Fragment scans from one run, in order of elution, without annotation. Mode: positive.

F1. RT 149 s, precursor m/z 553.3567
# ProductMz|RelativeIntensity %
229.155|100
212.103|39
325.186|18
309.147|16
440.249|15
211.143|13
183.148|11
230.157|9
343.197|8
184.111|8
267.133|8
326.178|8
167.083|7
308.164|6
195.077|6
239.138|5
423.224|4
213.104|3
86.097|3
264.133|3
70.065|3
307.176|3
536.307|2

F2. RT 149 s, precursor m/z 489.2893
# ProductMz|RelativeIntensity %
233.128|100
211.144|81
183.149|78
261.123|74
136.075|64
279.138|33
262.123|23
245.127|21
116.067|18
234.130|14
374.206|13
212.142|13
376.184|12
137.081|10
280.136|9
263.139|9
104.055|8
217.132|8
86.092|7
184.150|7
70.063|6
229.155|6
377.191|6
375.207|6
170.132|6
199.114|6
486.206|5
147.039|5
98.058|5
244.135|4
215.095|4
234.056|4
120.081|4
440.242|3
239.144|3
200.186|3

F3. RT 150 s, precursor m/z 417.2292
# ProductMz|RelativeIntensity %
155.082|100
127.088|59
156.080|15
116.072|13
217.136|11
70.067|11
120.081|6
274.155|5
128.092|5
143.109|4
245.125|4
247.145|4
231.140|4
157.090|4
119.045|3
377.309|3
98.058|3
130.079|3
164.076|3
359.316|3
185.088|3
188.074|3
218.130|3
225.113|3
244.178|3
255.135|3
121.087|3
209.085|3
251.129|3
110.069|3
207.117|3
286.082|3
321.156|3
353.157|3
246.134|3
263.142|3

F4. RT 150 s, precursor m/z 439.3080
# ProductMz|RelativeIntensity %
229.155|100
326.209|67
211.144|60
183.151|38
327.215|18
230.157|10
184.152|10
213.121|9
70.064|6
86.094|6
98.058|5
231.159|5
296.134|4
212.151|4
188.039|4
155.155|3
126.055|3
324.144|3
148.061|3
217.124|3
255.165|3
129.103|3
195.113|3
241.150|3
126.122|3
197.105|3
391.241|3
116.073|3
261.136|3
430.149|3
164.109|2
324.221|2
302.160|2
226.157|2
293.147|2
214.128|2

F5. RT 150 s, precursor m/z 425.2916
# ProductMz|RelativeIntensity %
169.137|100
211.144|74
183.148|72
212.147|53
215.141|32
197.132|31
86.096|31
116.068|23
310.211|22
198.130|21
328.224|14
282.225|12
244.158|11
388.685|11
184.156|11
167.152|11
213.085|10
115.080|10
170.135|9
105.059|9
174.121|9
156.149|8
185.166|8
292.204|8
226.157|8
290.012|8
70.066|7
196.113|7
286.992|7
223.138|7
249.959|7
308.210|7
326.110|7
397.265|7
173.138|7
203.100|7

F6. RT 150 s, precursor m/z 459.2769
# ProductMz|RelativeIntensity %
263.140|100
360.190|54
169.134|19
264.143|12
361.195|11
197.129|10
126.056|5
348.192|5
195.117|3
198.130|3
166.091|3
120.083|2
70.065|2
170.140|2
294.184|2
205.098|2
116.067|2
185.088|2
362.205|2

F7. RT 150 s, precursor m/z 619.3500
# ProductMz|RelativeIntensity %
244.167|100
376.169|45
147.110|28
226.157|25
229.103|22
120.083|22
358.155|19
391.228|17
201.114|15
245.130|14
377.161|12
217.129|11
129.103|11
361.192|11
167.086|10
488.281|10
308.172|10
212.109|9
227.104|9
224.148|9
311.138|9
199.096|8
205.095|8
360.192|8
155.083|8
230.100|8
271.180|8
453.025|8
241.130|8
251.137|8
423.211|8
202.048|7
231.099|7
356.120|7
397.214|7
220.111|7

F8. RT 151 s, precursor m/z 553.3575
# ProductMz|RelativeIntensity %
229.156|100
212.104|39
325.187|19
211.144|18
183.149|17
440.249|17
309.146|14
184.111|12
230.159|11
343.199|9
167.080|9
195.077|9
308.161|8
267.136|8
326.179|8
239.138|7
423.225|6
441.245|6
86.096|5
307.175|5
536.306|4
213.107|4
377.223|3
70.067|3
264.134|2
310.146|2
422.239|2

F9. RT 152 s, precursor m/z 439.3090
# ProductMz|RelativeIntensity %
229.155|100
326.208|58
183.149|36
211.145|28
70.066|10
327.212|9
230.159|8
86.096|7
98.059|5
195.111|4
212.151|3
126.057|3

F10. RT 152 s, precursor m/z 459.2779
# ProductMz|RelativeIntensity %
263.140|100
360.191|74
169.134|30
197.130|20
361.195|17
264.144|11
98.059|10
348.186|5
362.199|5
229.150|5
70.067|4
72.073|3
294.173|3
198.133|3
195.112|3
126.056|3
84.044|3
205.104|2
246.134|2
306.143|2
167.113|2
216.092|2

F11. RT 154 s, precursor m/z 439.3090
# ProductMz|RelativeIntensity %
229.154|100
326.209|60
211.144|32
183.148|30
70.065|13
230.156|10
327.210|10
98.060|8
86.096|6
195.114|5
126.055|5
116.073|4
212.141|3
184.150|2
308.200|2

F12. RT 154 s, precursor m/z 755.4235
# ProductMz|RelativeIntensity %
229.155|100
212.103|69
440.249|64
309.150|11
441.251|11
184.108|9
230.159|9
195.078|7
316.147|7
343.196|7
167.082|5
527.250|5
203.073|4
226.119|4
325.190|4
413.204|3
264.129|3
510.218|3
405.216|3
423.225|3
553.338|3
175.070|3
213.104|3
310.146|3
300.117|3
211.143|3
86.096|3
354.162|2
482.224|2
281.153|2
397.134|2

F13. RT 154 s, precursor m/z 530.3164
# ProductMz|RelativeIntensity %
229.155|100
127.086|23
155.079|23
383.233|15
217.130|12
245.130|11
302.145|11
284.141|10
286.177|10
156.082|10
293.103|9
128.089|9
399.211|8
376.224|8
173.095|8
120.079|7
116.074|7
189.133|7
294.185|7
86.096|6
270.124|6
279.140|6
71.069|6
183.148|6
385.288|6
305.152|6
132.097|6
218.130|6
230.158|6
356.134|6
111.088|5
207.769|5
274.158|5
200.096|5
261.136|5
260.160|5

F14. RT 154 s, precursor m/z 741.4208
# ProductMz|RelativeIntensity %
512.286|100
230.118|86
337.223|60
183.152|59
240.168|55
365.214|52
155.079|49
484.293|38
594.332|38
213.085|33
245.127|33
399.197|30
120.077|29
217.135|25
231.118|24
70.066|23
366.228|23
252.136|22
284.140|21
513.296|20
241.179|20
302.152|20
211.136|18
156.088|17
214.091|16
285.198|16
338.226|15
623.874|14
383.201|14
86.096|13
184.153|13
138.127|12
228.106|12
548.810|12
286.194|12
440.237|12

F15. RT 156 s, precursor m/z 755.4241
# ProductMz|RelativeIntensity %
229.155|100
212.102|74
440.249|68
441.251|19
184.107|16
230.156|11
213.108|11
167.082|8
316.150|8
195.077|7
309.152|7
264.139|6
527.247|6
413.208|6
397.138|6
423.224|5
343.198|5
326.176|5
553.334|5
482.222|5
510.221|5
86.095|4
310.151|4
70.065|4
511.211|3
325.187|3
288.154|3
300.127|3
442.257|3
424.227|3
203.067|3
115.087|2
183.148|2
231.151|2

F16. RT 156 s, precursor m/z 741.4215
# ProductMz|RelativeIntensity %
230.112|100
512.284|88
337.229|74
155.081|56
217.133|53
484.290|32
365.223|26
240.174|25
183.147|24
252.132|24
245.128|22
213.091|22
120.082|19
231.122|18
513.288|18
485.298|15
338.228|14
284.134|13
229.156|12
375.208|12
577.303|12
462.271|11
497.260|10
440.252|10
156.085|10
595.327|10
268.163|9
98.065|9
263.138|9
371.198|8
498.269|8
594.330|8
244.146|8
188.144|8
364.295|7
246.074|7

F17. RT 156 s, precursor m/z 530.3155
# ProductMz|RelativeIntensity %
229.155|100
155.084|55
286.178|26
217.131|25
383.229|17
230.162|14
70.064|11
127.086|11
245.126|10
360.188|9
284.148|9
302.150|9
384.224|8
404.822|7
421.718|6
479.965|6
120.080|6
227.136|6
129.107|6
183.148|6
269.222|6
160.084|5
279.089|5
346.671|5
184.153|5
240.141|5
201.120|5
287.184|5
380.151|5
165.058|5
121.085|5
171.081|5
443.208|5
220.093|4
355.209|4
498.247|4

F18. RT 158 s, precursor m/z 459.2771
# ProductMz|RelativeIntensity %
263.139|100
360.193|70
197.129|28
169.134|24
70.068|13
361.195|12
264.144|10
98.062|9
217.135|7
195.111|5
166.083|5
348.190|4
72.083|4
126.056|3
312.171|3
364.221|3
153.170|2
247.088|2
307.171|2
310.183|2
221.049|2

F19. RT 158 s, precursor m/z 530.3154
# ProductMz|RelativeIntensity %
229.157|100
155.081|46
383.230|14
127.088|12
286.174|11
230.158|9
284.137|8
217.133|7
302.155|7
70.066|7
266.114|6
183.156|5
222.016|4
241.150|4
245.129|4
365.237|4
207.081|4
331.160|4
345.663|4
195.079|4
246.134|4
337.219|4
305.097|3
287.176|3
371.222|3
443.243|3
120.088|3
218.151|3
232.169|3
252.136|3
303.151|3
373.198|3
211.145|3
253.103|3
244.139|3
312.940|3

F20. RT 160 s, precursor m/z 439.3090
# ProductMz|RelativeIntensity %
211.145|100
183.150|88
229.155|24
86.096|14
116.072|13
326.207|11
70.066|9
212.148|7
184.151|6
324.227|5
98.060|3

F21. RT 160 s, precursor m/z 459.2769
# ProductMz|RelativeIntensity %
263.140|100
360.191|70
197.128|22
169.135|18
264.141|16
361.199|14
98.059|6
362.201|4
195.114|4
213.118|4
170.134|4
126.051|3
364.219|3
149.983|3
371.218|3
231.150|2
235.116|2
251.129|2
448.910|2
70.063|2
111.068|2
196.131|2
217.133|2
365.216|2
183.159|2

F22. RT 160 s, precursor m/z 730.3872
# ProductMz|RelativeIntensity %
244.166|100
217.133|30
226.158|19
340.132|18
488.281|14
147.114|11
245.159|11
218.141|7
489.293|6
391.231|5
459.206|4
70.067|4
227.154|4
130.088|4
243.079|3
167.082|3
84.081|3
342.137|3
360.211|3
487.192|2
470.276|2

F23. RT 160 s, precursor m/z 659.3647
# ProductMz|RelativeIntensity %
344.181|100
227.098|51
199.106|45
169.097|34
345.186|29
229.126|28
491.247|19
298.154|17
141.101|16
316.168|14
217.133|14
226.119|14
183.144|13
245.116|13
342.176|10
589.309|10
191.103|8
582.798|8
121.084|8
299.158|8
468.154|8
247.119|7
243.133|7
501.253|7
155.091|7
542.249|6
559.146|6
120.083|6
200.114|6
228.102|6
364.677|6
382.154|6
413.190|6
279.099|6
211.154|6
128.034|5

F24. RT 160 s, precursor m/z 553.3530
# ProductMz|RelativeIntensity %
229.156|100
326.209|97
200.142|31
439.186|19
183.119|16
201.125|16
244.132|15
344.178|15
211.140|14
327.211|13
269.154|12
126.059|11
248.158|11
86.096|10
110.076|10
104.055|10
296.145|10
536.235|10
281.116|10
355.160|10
241.078|9
228.097|9
264.131|9
322.094|9
528.279|9
284.116|9
325.184|8
213.092|8
423.172|8
440.208|8
205.104|8
245.156|8
263.148|8
348.156|8
438.180|8
441.213|8

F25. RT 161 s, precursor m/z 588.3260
# ProductMz|RelativeIntensity %
344.179|100
227.103|60
247.132|31
70.066|31
199.108|30
217.132|28
229.140|23
230.118|16
374.189|11
244.143|9
228.104|9
439.305|9
491.251|9
184.152|8
197.123|7
512.282|7
203.046|7
313.097|7
337.230|7
520.107|7
122.068|7
377.161|7
201.071|6
279.140|6
352.164|6
93.068|6
245.125|6
250.100|6
296.243|6
310.195|6
326.144|6
516.262|6
118.087|6
398.231|6
248.158|6
378.179|6

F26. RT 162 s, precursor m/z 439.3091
# ProductMz|RelativeIntensity %
211.144|100
183.149|82
229.154|19
326.209|14
86.097|11
116.071|9
70.066|9
324.226|7
184.151|7
212.145|6
98.059|4
126.056|3
327.210|3
230.158|2

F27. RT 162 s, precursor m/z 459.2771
# ProductMz|RelativeIntensity %
263.140|100
360.191|50
169.131|27
197.128|24
264.141|15
361.196|13
98.056|12
195.115|12
126.056|8
265.151|7
70.061|5
362.186|5
364.223|5
147.108|4
187.105|3
217.133|3
199.069|3
129.103|3
186.008|3
213.113|3
86.096|3
184.074|3
159.094|3
287.100|3
430.189|3
218.139|3
267.081|3
127.055|2
128.091|2
309.117|2
440.255|2
170.132|2
294.163|2
336.119|2
423.171|2
453.242|2

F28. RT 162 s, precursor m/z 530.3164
# ProductMz|RelativeIntensity %
229.154|100
155.081|43
383.228|33
286.176|30
217.132|19
120.078|12
127.085|10
230.159|9
245.129|8
183.148|6
302.146|6
384.232|6
371.207|4
393.210|4
270.159|3
285.146|3
341.186|3
376.208|3
124.112|3
303.140|3
512.267|3
246.131|3
284.150|3
399.198|3
432.201|3
397.239|2
206.127|2
252.130|2
428.776|2
86.096|2
448.748|2

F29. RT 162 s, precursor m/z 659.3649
# ProductMz|RelativeIntensity %
344.181|100
227.103|37
169.096|28
345.186|18
199.107|17
229.119|16
491.249|14
141.103|14
316.164|10
120.083|9
217.129|8
374.172|7
247.130|6
298.153|6
492.251|5
542.258|5
170.101|4
245.120|4
70.068|3
413.226|3
346.192|3
270.166|3
173.130|3
326.172|2
228.102|2
327.187|2
317.165|2

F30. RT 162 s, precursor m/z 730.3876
# ProductMz|RelativeIntensity %
244.167|100
226.150|34
217.132|16
488.284|11
340.137|11
391.223|8
341.131|8
489.308|8
218.146|6
129.096|6
257.096|6
245.158|6
304.150|6
492.727|6
487.205|5
230.114|5
246.173|5
461.284|5
228.145|5
147.108|4
392.230|4
130.087|4
259.090|4
309.151|4
456.314|4
554.213|4
453.255|3
70.066|3
244.736|3
326.213|3
459.213|3
569.274|3
441.205|3
483.307|3
243.085|3
251.153|3

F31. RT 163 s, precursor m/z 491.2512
# ProductMz|RelativeIntensity %
217.133|100
376.171|65
201.106|61
120.081|58
263.138|56
104.054|54
245.128|49
360.189|35
229.104|34
181.094|28
116.069|20
291.172|16
378.177|16
361.189|15
307.115|14
237.197|14
112.118|14
151.077|13
218.130|13
254.189|13
231.101|12
359.159|12
443.229|12
106.047|11
138.067|11
262.136|11
265.127|10
117.071|10
135.088|10
330.151|10
147.116|10
213.076|10
272.115|10
330.046|10
362.210|10
131.044|9

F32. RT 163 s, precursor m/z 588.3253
# ProductMz|RelativeIntensity %
344.180|100
227.106|60
217.132|36
199.107|30
245.121|16
471.218|16
229.145|16
247.125|13
345.178|11
343.202|11
150.068|10
491.261|9
228.115|9
250.170|8
270.100|8
231.111|8
213.115|8
382.166|8
346.188|7
211.142|7
218.134|7
360.187|7
98.058|7
374.159|7
455.225|7
155.075|7
183.121|7
246.146|7
185.088|6
571.740|6
326.166|6
378.201|6
132.082|6
531.316|6
539.264|6
484.288|6

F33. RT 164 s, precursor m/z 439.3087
# ProductMz|RelativeIntensity %
183.149|100
211.145|100
229.154|34
116.072|15
326.207|15
184.152|11
86.096|9
230.159|6
126.052|6
70.066|5
212.146|5
324.223|5
255.169|4
327.207|4
98.065|2
120.081|2

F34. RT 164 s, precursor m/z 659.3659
# ProductMz|RelativeIntensity %
344.182|100
227.102|34
169.096|28
199.107|23
345.182|15
141.102|14
491.248|13
217.133|12
229.118|10
316.168|10
245.126|9
247.128|7
298.153|7
120.082|7
588.297|6
228.109|5
471.220|4
326.173|4
70.064|3
288.170|3
183.117|3
246.130|3
374.168|2
492.250|2
170.101|2
270.164|2
346.183|2
230.121|2

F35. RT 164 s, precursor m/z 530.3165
# ProductMz|RelativeIntensity %
229.155|100
155.081|40
127.088|23
383.226|21
286.176|19
217.137|14
245.128|14
230.159|11
183.148|8
337.226|7
384.230|6
270.153|6
120.077|5
302.157|5
70.062|5
399.195|4
257.124|4
252.140|4
274.161|4
371.195|4
415.146|3
393.226|3
256.141|3
268.177|3
482.341|3
113.106|3
185.166|3
110.069|2
443.226|2
484.283|2
240.176|2
284.132|2
328.139|2
263.138|2
417.194|2
255.155|2

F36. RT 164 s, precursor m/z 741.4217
# ProductMz|RelativeIntensity %
230.115|100
512.285|44
484.295|42
365.223|27
337.225|27
155.081|23
252.137|17
217.132|13
285.191|11
183.155|11
245.130|11
302.154|10
211.147|9
284.142|9
594.328|8
120.080|7
286.204|7
358.205|7
485.293|7
338.231|6
513.299|6
595.332|6
371.209|6
440.248|6
218.136|6
127.088|5
231.117|5
399.204|5
581.333|5
347.208|5
366.227|5
303.151|4
246.132|4
486.295|4
497.267|4
70.071|4

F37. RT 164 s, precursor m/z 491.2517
# ProductMz|RelativeIntensity %
376.169|100
217.135|83
245.131|78
116.073|68
229.100|52
104.054|50
120.083|47
263.137|40
181.096|35
218.133|20
203.101|16
201.102|16
360.182|16
246.124|14
173.110|13
380.125|13
225.066|13
377.168|13
231.107|12
160.076|12
391.190|12
183.143|11
328.161|11
202.100|10
70.069|9
126.058|9
264.128|9
316.175|9
338.707|9
256.991|9
308.143|9
174.104|8
247.158|8
331.159|8
244.125|8
117.078|8

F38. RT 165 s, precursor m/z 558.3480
# ProductMz|RelativeIntensity %
360.193|100
263.142|91
361.196|19
264.140|12
229.165|8
199.139|6
195.114|5
355.208|5
166.083|5
362.203|5
327.177|5
171.147|4
189.089|4
126.051|4
266.145|4
72.086|4
215.081|4
509.291|3
225.113|3
248.158|3
317.182|3
410.187|3
206.128|3
169.095|3
183.146|3
244.138|3
197.132|3
296.189|3
388.183|3
443.243|3
184.161|3
316.161|3
328.231|3
367.262|3
247.105|3
139.080|2

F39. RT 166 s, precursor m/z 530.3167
# ProductMz|RelativeIntensity %
229.155|100
155.081|26
230.159|13
217.131|12
286.177|12
127.087|11
120.079|9
383.230|8
284.136|5
245.129|5
183.081|4
302.154|4
287.175|3
132.104|3
183.145|3
399.211|3
173.089|2
303.151|2
484.279|2
267.207|2
393.203|2
456.559|2
268.208|2

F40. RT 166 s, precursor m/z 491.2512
# ProductMz|RelativeIntensity %
217.133|100
245.130|84
376.168|59
263.138|55
229.100|49
181.099|47
201.110|41
104.055|35
358.156|25
264.140|21
218.138|19
378.160|18
202.112|17
227.117|16
328.170|14
330.157|13
360.189|13
84.044|12
120.085|12
237.099|12
116.076|11
136.080|11
246.141|11
163.090|11
233.131|11
166.124|11
310.149|11
165.107|10
282.175|10
205.086|10
185.053|10
211.136|10
377.164|10
404.181|10
332.169|9
382.116|9

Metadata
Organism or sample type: Pseudomonas aeruginosa
Instrument: microTOF LC
Strain: PA14
Genotype: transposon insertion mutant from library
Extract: ethyl acetate/methanol
Study: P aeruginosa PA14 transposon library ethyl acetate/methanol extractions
